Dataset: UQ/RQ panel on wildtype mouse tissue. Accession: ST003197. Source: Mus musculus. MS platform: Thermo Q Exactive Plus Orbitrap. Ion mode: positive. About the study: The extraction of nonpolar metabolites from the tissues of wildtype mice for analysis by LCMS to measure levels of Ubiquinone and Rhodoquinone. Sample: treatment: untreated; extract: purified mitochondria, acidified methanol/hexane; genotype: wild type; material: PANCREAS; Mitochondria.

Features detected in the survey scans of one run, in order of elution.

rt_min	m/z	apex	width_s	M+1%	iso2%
9.74	842.997	8.1e4	2	64	-
9.74	859.998	7.6e4	2	83	47
9.74	907.506	7.5e4	2	-	-
9.74	845.462	7.4e4	6	-	-
9.74	918.970	7.4e4	2	-	-
9.74	781.560	7.0e4	5	-	-
9.74	818.580	6.7e4	1	-	-
9.74	749.597	6.4e4	2	-	-
9.74	921.002	6.3e4	2	-	-
9.74	882.012	6.1e4	3	-	-
9.74	872.002	5.5e4	2	70	95
9.74	921.955	5.0e4	1	-	-
9.74	891.010	5.0e4	2	-	-
9.74	845.005	5.0e4	1	-	-
9.74	879.009	4.9e4	1	-	-
9.74	818.067	4.9e4	2	-	-
9.74	933.946	4.8e4	2	-	-
9.74	876.999	4.6e4	2	-	-
9.74	887.997	4.3e4	2	-	-
9.74	965.426	4.0e4	2	-	-
9.74	917.968	4.0e4	3	-	-
9.74	832.036	4.0e4	1	-	-
9.74	863.013	3.9e4	2	-	-
9.74	898.001	3.8e4	1	-	-
9.74	838.000	3.8e4	3	-	-
9.74	994.381	3.7e4	2	-	-
9.74	839.012	3.3e4	2	-	-
9.74	719.555	3.2e4	1	-	-
9.74	651.650	2.9e4	2	-	-
9.74	926.966	2.9e4	1	-	-
9.74	960.532	2.8e4	2	-	-
9.74	646.760	2.8e4	2	-	-
9.74	974.949	2.6e4	1	-	-
9.74	967.956	2.6e4	2	-	-
9.74	886.754	2.6e4	6	-	-
9.74	853.996	6.7e4	2	-	-
9.74	835.603	6.1e4	5	-	-
9.74	883.987	5.9e4	2	-	-
9.74	930.455	5.7e4	4	-	-
9.74	926.469	5.3e4	3	-	-
